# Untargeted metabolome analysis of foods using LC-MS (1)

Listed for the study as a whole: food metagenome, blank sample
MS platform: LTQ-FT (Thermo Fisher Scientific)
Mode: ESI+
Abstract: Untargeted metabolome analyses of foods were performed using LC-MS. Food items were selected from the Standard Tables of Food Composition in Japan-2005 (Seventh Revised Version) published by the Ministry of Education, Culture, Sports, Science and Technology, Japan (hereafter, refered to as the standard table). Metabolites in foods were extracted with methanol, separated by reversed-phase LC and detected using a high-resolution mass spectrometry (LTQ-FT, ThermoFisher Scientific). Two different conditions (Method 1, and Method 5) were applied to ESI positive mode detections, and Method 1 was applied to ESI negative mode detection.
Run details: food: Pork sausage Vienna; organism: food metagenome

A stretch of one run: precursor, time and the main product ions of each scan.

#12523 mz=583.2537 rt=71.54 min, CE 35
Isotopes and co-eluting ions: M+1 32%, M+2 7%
280.3101/7.0, 297.2207/11.1, 304.2401/8.2, 343.2791/6.8, 358.3076/4.3, 374.2671/4.9, 384.2302/7.3, 387.3257/4.6,
402.2800/100.0, 403.2922/21.4, 404.4017/4.1, 509.3449/4.5, 510.2985/10.2, 511.4700/6.8, 521.4400/6.4, 523.3705/4.2,
537.7227/4.3, 539.2942/15.3, 555.3615/19.6, 565.3359/73.1, 566.3860/14.5, 568.3399/11.0

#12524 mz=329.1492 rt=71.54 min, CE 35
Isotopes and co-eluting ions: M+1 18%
255.2003/3.2, 297.1113/100.0

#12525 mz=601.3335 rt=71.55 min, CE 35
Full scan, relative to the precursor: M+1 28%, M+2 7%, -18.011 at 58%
225.1107/9.4, 369.0620/23.9, 383.3091/19.9, 389.1608/15.2, 395.2815/11.0, 421.4454/16.4, 452.6536/12.8, 488.2448/25.1,
498.5376/9.2, 506.0237/10.1, 507.9667/19.3, 538.2804/16.7, 543.7985/10.8, 545.0709/9.1, 556.2961/11.4, 566.3522/31.9,
571.5869/21.1, 575.3026/11.9, 583.7670/40.5, 584.4113/100.0, 585.3351/19.8, 587.4490/25.0

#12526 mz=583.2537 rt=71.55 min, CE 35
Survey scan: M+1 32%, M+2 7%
297.2509/15.4, 304.1985/11.9, 342.3893/7.9, 366.2698/7.9, 374.2809/7.1, 384.1213/8.5, 402.2833/100.0, 403.3232/39.3,
404.2427/8.9, 510.4127/15.9, 511.3541/8.9, 521.3978/9.9, 522.6627/7.4, 523.4943/7.1, 539.3594/21.1, 540.3742/7.3,
555.4730/18.0, 556.4593/10.0, 565.3110/55.9, 566.4468/33.1, 567.5828/9.1, 568.5258/8.6

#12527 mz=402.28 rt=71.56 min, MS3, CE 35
267.0942/6.6, 269.2305/4.0, 329.1369/6.8, 330.2044/4.8, 341.9980/13.1, 343.2681/35.4, 344.3198/7.5, 356.3577/5.9,
357.3470/5.5, 358.3118/24.0, 359.5438/5.4, 360.3626/9.9, 366.3015/21.1, 372.3959/11.9, 373.5459/16.6, 374.3153/100.0,
375.2336/3.5, 384.1907/51.3, 385.2610/15.5, 387.2616/99.4, 388.3519/15.6

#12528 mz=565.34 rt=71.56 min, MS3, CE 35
341.3872/100.0, 343.3162/3.3, 479.5438/3.2, 492.3043/4.8, 505.3176/3.1, 506.3361/9.6, 507.3868/3.3, 521.5044/6.9,
523.5175/4.0, 537.3426/5.1, 547.3525/24.1, 548.2916/17.0, 550.1738/7.6

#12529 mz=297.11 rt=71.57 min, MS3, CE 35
255.1457/100.0, 269.1184/3.1

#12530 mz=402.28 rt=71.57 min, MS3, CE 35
268.7942/4.0, 306.3246/5.3, 307.3071/4.5, 329.3125/3.6, 341.7226/4.8, 342.5054/32.9, 343.2344/31.5, 344.3799/19.8,
356.3825/9.1, 357.3423/9.8, 358.2525/46.0, 359.3214/15.9, 360.2042/11.5, 366.2803/14.9, 372.3237/14.2, 373.2399/9.6,
374.2830/94.7, 375.2989/34.2, 384.1358/38.5, 385.1914/22.7, 387.1984/100.0, 388.2944/16.6

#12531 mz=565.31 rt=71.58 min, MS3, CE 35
286.2611/5.9, 341.3747/100.0, 384.1121/8.3, 385.2502/6.0, 402.2037/4.6, 413.3361/5.5, 443.0233/8.6, 477.4732/7.0,
491.4986/10.1, 493.3426/19.3, 506.4879/14.6, 521.2791/13.5, 523.5051/5.9, 529.2725/8.2, 535.1879/5.6, 537.3482/18.0,
538.2240/6.1, 547.3911/36.1, 548.3899/32.9, 549.4300/6.6, 550.4439/5.9, 551.4871/5.8

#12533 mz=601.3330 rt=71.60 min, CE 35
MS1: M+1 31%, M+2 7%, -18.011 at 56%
242.2400/15.0, 243.1254/6.6, 255.2750/9.3, 267.2814/20.6, 268.2829/7.1, 268.9767/13.9, 316.1603/22.4, 355.2115/6.6,
360.3436/25.9, 363.3724/8.2, 389.1125/11.0, 436.7493/5.8, 437.4423/6.2, 438.4280/8.8, 476.5294/15.6, 498.4166/14.6,
533.2110/9.7, 534.1437/12.3, 572.9577/8.4, 582.2634/50.4, 583.4639/100.0, 586.1202/13.9

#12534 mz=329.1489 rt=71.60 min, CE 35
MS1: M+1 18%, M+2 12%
255.1654/3.6, 297.1605/100.0

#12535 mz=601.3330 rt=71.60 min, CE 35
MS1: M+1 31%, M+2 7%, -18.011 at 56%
286.1178/5.4, 302.3582/8.5, 334.9696/20.2, 416.1251/6.1, 417.2304/8.5, 450.1083/8.1, 462.2405/14.0, 466.8556/22.8,
477.7250/8.5, 494.3740/5.6, 497.1329/20.8, 499.3897/8.9, 504.3276/10.9, 529.5450/8.7, 537.4214/7.6, 549.0013/7.0,
553.7104/6.8, 556.1185/13.5, 558.0384/10.5, 572.8912/12.9, 583.4773/32.8, 584.4124/100.0

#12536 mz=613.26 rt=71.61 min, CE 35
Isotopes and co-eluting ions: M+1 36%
194.1543/15.6, 224.2769/29.4, 239.0980/9.4, 267.1992/90.8, 280.2015/9.2, 285.1249/10.6, 329.2283/16.2, 347.2268/31.6,
373.3308/46.3, 416.2108/11.3, 420.3693/64.4, 432.3082/63.8, 526.9321/10.2, 563.2191/18.1, 567.3307/10.3, 569.2026/32.7,
577.3376/17.8, 581.4005/100.0, 583.5093/14.3, 585.3380/73.3, 594.5688/22.9, 595.3094/40.2

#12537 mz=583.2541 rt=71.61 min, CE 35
280.1693/6.6, 297.2005/16.1, 304.3106/17.9, 341.2645/6.8, 342.2770/7.6, 343.2024/11.5, 366.2342/7.4, 402.2585/100.0,
403.2684/42.3, 404.3451/9.9, 510.3893/9.3, 511.4036/11.7, 521.4396/8.1, 539.3207/18.8, 540.4597/8.6, 555.3033/19.4,
556.4672/9.2, 565.3264/61.5, 566.3682/41.3, 567.3926/6.6, 568.3278/17.2, 569.3469/8.7

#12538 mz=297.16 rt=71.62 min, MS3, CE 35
255.1600/100.0

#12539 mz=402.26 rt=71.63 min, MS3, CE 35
267.3940/4.0, 306.3221/6.5, 315.3606/5.4, 320.3355/4.0, 329.2253/3.7, 342.2601/10.6, 343.3123/21.3, 344.2285/21.1,
356.3123/13.8, 357.5152/12.9, 358.2975/41.3, 359.2033/10.9, 360.2475/11.5, 366.2348/15.0, 372.3204/9.6, 373.1833/5.6,
374.2784/100.0, 375.3695/16.4, 384.3487/27.4, 385.3506/27.1, 387.2971/88.7, 388.3289/20.2

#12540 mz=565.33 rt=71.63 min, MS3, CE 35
223.3311/5.5, 341.4298/100.0, 373.2962/4.2, 384.2406/16.4, 398.2936/5.2, 444.3483/5.9, 477.5002/7.7, 486.6076/11.8,
492.4459/13.8, 493.3940/6.5, 505.4006/7.0, 506.2814/6.1, 521.8443/13.6, 522.5059/10.8, 529.3908/16.8, 533.6857/4.9,
535.4849/7.0, 537.0676/18.9, 547.3097/21.3, 548.4988/28.5, 549.5575/4.9, 550.2100/7.4

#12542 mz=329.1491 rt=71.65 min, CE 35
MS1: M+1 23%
255.1242/3.3, 297.1505/100.0

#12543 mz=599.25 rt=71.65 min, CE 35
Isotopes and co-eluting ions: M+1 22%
224.0173/9.6, 225.9295/19.1, 239.2786/10.7, 241.1918/86.9, 267.1254/84.4, 281.3050/8.6, 315.1376/26.4, 333.1459/39.1,
353.3659/13.3, 359.2330/64.6, 430.3470/12.8, 436.4830/8.5, 462.1561/13.3, 485.3382/16.1, 514.4547/9.5, 524.3484/8.3,
555.4128/24.9, 557.3298/31.2, 570.2814/8.8, 581.3043/100.0, 583.4506/18.2, 584.4686/23.4

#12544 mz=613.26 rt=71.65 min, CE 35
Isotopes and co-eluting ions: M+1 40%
224.1126/8.2, 267.2059/85.9, 284.6870/9.7, 301.0030/8.3, 313.1910/10.2, 329.3726/10.1, 347.0613/45.5, 359.2610/23.5,
373.2170/22.2, 386.3198/9.4, 420.3247/76.3, 432.3416/57.6, 434.5094/10.2, 478.4626/8.7, 566.8278/10.7, 569.2213/37.0,
570.5188/18.0, 581.2797/92.0, 585.3275/77.1, 595.1429/100.0, 597.1415/12.9, 598.2552/18.9

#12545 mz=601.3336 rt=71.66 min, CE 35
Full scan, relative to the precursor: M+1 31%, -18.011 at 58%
242.1144/25.1, 269.0183/50.3, 378.4650/19.2, 467.6628/38.2, 475.2392/21.6, 513.5392/18.4, 516.2984/28.2, 517.2085/32.5,
524.0878/19.3, 539.3698/18.9, 546.3088/44.1, 555.2543/24.3, 566.0458/58.5, 566.7006/32.3, 571.5794/71.8, 581.9431/28.2,
583.8598/77.4, 584.4999/100.0, 585.2138/33.3, 587.1163/32.1, 588.7899/24.7, 589.7910/32.9

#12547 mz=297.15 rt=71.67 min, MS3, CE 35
255.1429/100.0, 269.2033/6.0

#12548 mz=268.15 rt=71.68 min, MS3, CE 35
212.1226/100.0

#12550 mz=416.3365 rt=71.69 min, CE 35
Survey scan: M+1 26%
135.0400/10.3, 143.9840/10.3, 144.9706/60.3, 149.0573/10.4, 152.9931/5.7, 157.0148/9.7, 163.1773/7.7, 165.8402/7.4,
219.1857/59.0, 237.0900/65.7, 241.1806/10.1, 255.0783/40.5, 269.2747/22.6, 283.1221/20.9, 297.2349/7.7, 298.1866/7.7,
339.1988/74.9, 357.1587/100.0, 371.0739/11.1, 381.2723/6.8, 398.2624/23.4, 399.4265/10.9

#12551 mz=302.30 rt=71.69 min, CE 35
284.2625/100.0

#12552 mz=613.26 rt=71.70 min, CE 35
223.9982/4.7, 238.9604/4.2, 267.3131/37.0, 281.1516/7.3, 295.2070/4.3, 299.3514/8.0, 313.2281/7.5, 347.1286/13.7,
359.3544/14.2, 373.2885/20.5, 420.3679/15.9, 432.3054/15.4, 434.2029/8.9, 477.4530/4.7, 539.9909/7.0, 567.2775/5.7,
569.3362/5.0, 581.3641/63.8, 585.3373/64.1, 594.4985/8.8, 595.4537/100.0, 598.7496/7.5

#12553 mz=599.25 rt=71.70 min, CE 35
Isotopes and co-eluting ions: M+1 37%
211.0479/11.1, 224.1803/11.2, 226.0841/12.9, 239.0245/6.4, 241.1013/46.3, 255.2045/9.2, 267.1557/75.6, 273.3066/7.4,
285.2841/4.6, 315.2664/42.5, 333.2338/23.3, 359.2017/42.8, 377.2018/4.2, 436.3599/4.2, 462.2751/5.1, 539.2884/6.3,
553.5889/4.3, 557.5162/7.7, 581.2791/100.0, 582.1786/8.3, 583.5357/6.8, 584.5037/8.1

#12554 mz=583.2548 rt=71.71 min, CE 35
280.1100/6.6, 297.2430/25.1, 304.2181/10.2, 342.1453/8.2, 343.1819/19.8, 384.3127/11.5, 387.3282/8.1, 402.2897/100.0,
403.3246/34.2, 404.3643/16.4, 510.3665/12.2, 511.5048/9.7, 521.3064/8.9, 523.3935/6.6, 539.3085/17.2, 555.4326/20.0,
556.4202/6.2, 565.3666/49.2, 566.3990/42.2, 567.6279/15.8, 568.4373/17.8, 569.4167/6.8

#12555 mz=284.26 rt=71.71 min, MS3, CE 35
94.6012/4.0, 97.1113/7.5, 109.0801/7.4, 110.9988/7.9, 123.0249/11.2, 137.1947/6.3, 198.9910/17.9, 211.3118/3.1,
249.2879/3.4, 254.3798/43.3, 256.1888/7.1, 266.3403/100.0, 267.3343/27.7

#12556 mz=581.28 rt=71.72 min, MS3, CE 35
290.2095/3.4, 336.9911/13.2, 358.2747/9.0, 367.2460/7.2, 369.3231/15.5, 386.2517/9.2, 388.5396/6.2, 412.0413/4.0,
419.2250/8.1, 478.7637/3.8, 520.0480/5.4, 521.4735/13.7, 536.4088/17.4, 537.5733/6.5, 539.5533/29.7, 553.3234/6.1,
563.3484/100.0, 566.3738/67.6

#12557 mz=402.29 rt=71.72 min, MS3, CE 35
325.5134/8.6, 327.1756/4.0, 329.2664/15.9, 342.4416/58.3, 343.4233/55.4, 356.2156/17.5, 358.3456/21.2, 361.0903/9.5,
374.2080/96.9, 375.3982/5.4, 384.2783/14.1, 387.2528/100.0, 388.3367/15.0

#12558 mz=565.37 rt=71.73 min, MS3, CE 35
153.0421/4.3, 173.1308/3.4, 270.1508/11.1, 286.0239/7.8, 306.1390/10.8, 341.4345/100.0, 384.2845/23.7, 385.1241/8.5,
477.2338/6.8, 478.4030/12.3, 502.0707/3.6, 505.3750/17.6, 506.3965/11.8, 521.3461/19.2, 522.2513/6.1, 537.1691/7.7,
538.3050/22.2, 547.5715/29.3, 548.3464/72.8, 551.5596/13.6

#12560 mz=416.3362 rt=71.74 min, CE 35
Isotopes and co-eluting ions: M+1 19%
134.9419/11.4, 138.9209/12.2, 143.8263/9.0, 144.9913/63.6, 163.0599/11.9, 180.8416/21.6, 219.1497/45.8, 237.2536/76.8,
241.1540/13.9, 255.1724/45.8, 269.3172/25.6, 283.3003/18.2, 298.2504/8.9, 309.0374/13.1, 329.3038/11.0, 339.2540/78.9,
357.2402/100.0, 367.0079/18.6, 370.7300/11.8, 389.3537/13.3, 398.3835/39.2, 399.3187/18.6

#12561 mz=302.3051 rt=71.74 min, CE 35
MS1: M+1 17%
266.2586/5.1, 284.2628/100.0

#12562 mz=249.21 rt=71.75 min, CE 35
116.8910/8.1, 172.9118/100.0, 174.9540/7.5, 231.0606/13.8

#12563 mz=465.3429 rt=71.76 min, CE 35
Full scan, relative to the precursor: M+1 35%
156.0606/35.8, 181.0024/3.9, 227.1039/5.9, 394.4303/3.6, 405.7002/3.6, 419.4290/31.7, 447.3044/100.0, 447.9969/3.6,
456.0592/3.1

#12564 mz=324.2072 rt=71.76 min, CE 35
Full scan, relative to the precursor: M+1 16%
268.1527/100.0

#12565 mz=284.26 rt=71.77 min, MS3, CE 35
94.8754/4.5, 97.0431/6.9, 111.0675/6.9, 123.0537/7.3, 137.0809/3.9, 187.8481/4.2, 199.1839/13.4, 240.3006/3.0,
249.2638/8.7, 254.3629/43.6, 266.3588/100.0, 267.2931/6.5

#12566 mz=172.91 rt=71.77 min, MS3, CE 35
56.9143/5.4, 58.9467/19.0, 100.7943/9.9, 114.6843/73.6, 116.9461/100.0, 145.1844/13.1

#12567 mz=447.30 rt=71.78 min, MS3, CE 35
180.9945/3.6, 192.0122/12.9, 343.4443/7.3, 348.7269/8.2, 419.4382/100.0, 429.6346/15.0

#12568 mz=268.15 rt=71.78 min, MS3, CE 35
212.1113/100.0, 252.2381/8.5

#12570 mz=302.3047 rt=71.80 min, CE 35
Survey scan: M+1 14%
266.3402/3.5, 284.2646/100.0

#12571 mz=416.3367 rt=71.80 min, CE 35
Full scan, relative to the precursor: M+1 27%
144.9026/43.2, 157.1014/9.3, 163.1739/20.6, 199.0885/10.9, 219.2115/19.3, 237.2048/75.1, 255.0891/18.9, 269.2398/14.9,
283.1270/15.8, 297.2545/13.6, 298.2195/29.1, 298.8220/8.3, 319.2444/8.8, 339.2954/100.0, 349.3052/9.4, 356.3865/22.9,
357.3184/37.1, 366.7524/19.0, 385.3556/16.5, 387.4168/7.1, 398.0110/28.2, 399.0513/12.7

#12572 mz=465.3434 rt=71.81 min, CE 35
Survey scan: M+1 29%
156.0549/44.0, 209.0315/4.0, 209.9948/5.2, 419.3151/36.9, 429.3039/8.3, 447.2845/100.0

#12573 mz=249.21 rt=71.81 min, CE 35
114.8660/25.9, 116.9474/7.2, 172.9472/100.0, 174.9606/9.6, 231.0994/8.2

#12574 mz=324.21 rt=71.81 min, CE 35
268.1369/100.0

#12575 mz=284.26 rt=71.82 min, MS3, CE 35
80.8633/3.3, 82.9172/7.3, 84.0587/6.6, 94.9000/24.8, 96.9220/12.7, 109.1457/11.7, 123.0749/21.3, 125.0564/10.4,
169.9092/3.3, 193.3310/3.9, 198.9028/28.5, 249.3986/14.1, 254.1205/49.4, 266.4144/100.0, 267.2021/20.8

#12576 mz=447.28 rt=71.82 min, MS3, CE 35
283.3709/5.8, 335.4037/3.1, 389.2316/3.3, 415.5795/8.4, 419.5003/100.0, 429.2306/15.4

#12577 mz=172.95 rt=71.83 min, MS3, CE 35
58.8794/42.5, 98.8535/4.2, 114.7474/28.8, 116.9679/100.0

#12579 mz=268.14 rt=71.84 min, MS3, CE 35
212.0792/100.0, 252.1128/6.9

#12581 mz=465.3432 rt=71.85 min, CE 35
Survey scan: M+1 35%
155.9229/47.1, 180.1164/4.6, 210.1649/3.7, 419.3455/40.9, 423.3876/3.9, 429.4981/5.4, 447.3294/100.0, 448.2888/3.5

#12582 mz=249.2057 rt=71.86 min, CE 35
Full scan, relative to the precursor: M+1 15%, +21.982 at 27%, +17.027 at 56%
100.8848/4.2, 116.8466/6.9, 172.8975/100.0, 174.8867/4.4, 231.0431/9.0

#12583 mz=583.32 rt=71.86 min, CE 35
251.1426/7.1, 297.2363/23.1, 304.1861/13.9, 341.3617/22.8, 343.1945/82.4, 344.3295/7.9, 374.2305/6.4, 402.3239/94.4,
403.3287/29.0, 404.3184/7.4, 415.1898/8.9, 416.3213/7.1, 417.4873/7.4, 510.4432/11.0, 521.4225/8.3, 539.2900/16.5,
547.1935/7.0, 555.3247/20.5, 565.2944/100.0, 566.3320/44.5, 568.4528/24.7, 569.3558/11.7

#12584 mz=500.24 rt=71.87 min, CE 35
149.1864/21.3, 183.9799/44.6, 275.2295/26.5, 290.9581/21.1, 302.3306/22.7, 306.6666/21.1, 311.2432/38.8, 326.1455/43.5,
379.8545/48.6, 396.1983/28.8, 445.9530/25.1, 456.2655/100.0, 457.3081/45.3, 458.9948/21.9, 464.9446/24.9, 467.3152/19.6,
469.2403/41.6, 478.7686/31.5, 481.2696/68.5, 482.3122/61.2, 483.2026/30.3, 491.2250/20.8

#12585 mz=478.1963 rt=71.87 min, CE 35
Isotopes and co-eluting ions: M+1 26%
297.2407/4.2, 450.2652/25.8, 460.2766/100.0

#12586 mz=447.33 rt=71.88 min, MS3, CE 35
181.1865/3.6, 191.7840/3.1, 379.3967/9.0, 419.4357/100.0, 429.4995/23.5

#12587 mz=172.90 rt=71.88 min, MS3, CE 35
58.9119/32.8, 97.0662/5.4, 114.8045/61.3, 116.8693/100.0

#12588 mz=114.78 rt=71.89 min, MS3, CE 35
104.1663/100.0

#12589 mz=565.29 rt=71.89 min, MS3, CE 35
341.3348/100.0, 343.1934/20.4, 384.3315/4.6, 385.4603/5.2, 400.2455/9.7, 401.3178/4.9, 488.4642/3.6, 492.4435/7.3,
505.3187/16.5, 506.4254/11.7, 507.3940/4.5, 521.3331/10.0, 522.3486/4.8, 523.6531/8.0, 530.5593/3.7, 537.2508/7.3,
538.3397/10.4, 546.6891/4.3, 547.3679/22.6, 548.4023/35.9, 550.2934/6.2, 551.3719/8.0

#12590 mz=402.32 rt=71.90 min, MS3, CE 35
267.1573/4.3, 306.2495/5.8, 328.2665/5.4, 329.2457/4.3, 342.1743/7.9, 343.2224/24.2, 344.1254/5.2, 345.3752/4.2,
356.3361/12.6, 357.2088/6.2, 358.2873/31.8, 359.3239/10.2, 360.2466/6.2, 366.3359/21.1, 372.2657/6.9, 373.2433/15.5,
374.3126/84.3, 375.2831/19.8, 384.2589/24.9, 385.1936/22.0, 387.1961/100.0, 388.2855/4.7

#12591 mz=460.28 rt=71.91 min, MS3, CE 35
327.1938/3.5, 328.1747/6.8, 341.2465/7.0, 342.2693/7.1, 359.2754/7.6, 387.1826/100.0, 396.3851/5.5, 398.3432/4.0,
399.1287/3.2, 400.1607/29.1, 401.2564/30.4, 414.2939/19.7, 415.4859/3.4, 416.3573/17.5, 432.3668/9.7, 442.2308/19.1,
445.2474/15.7

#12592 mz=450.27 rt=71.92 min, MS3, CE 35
269.1510/9.8, 287.2139/12.3, 297.1798/100.0, 343.2615/7.0, 377.3835/9.0, 390.2431/8.8, 406.3048/11.3, 432.4344/16.8,
433.1381/4.1

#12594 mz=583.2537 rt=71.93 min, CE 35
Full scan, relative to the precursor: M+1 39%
251.1472/5.4, 283.0866/4.4, 297.1611/4.6, 304.2370/3.8, 341.2495/4.2, 343.1765/100.0, 344.2196/15.0, 402.2053/22.4,
403.3719/4.2, 404.4171/3.6, 415.4642/3.4, 523.4683/5.2, 539.4605/4.3, 555.4085/7.2, 565.3037/30.1, 566.3419/34.3,
567.3372/4.9, 568.3201/24.7, 569.3576/4.7
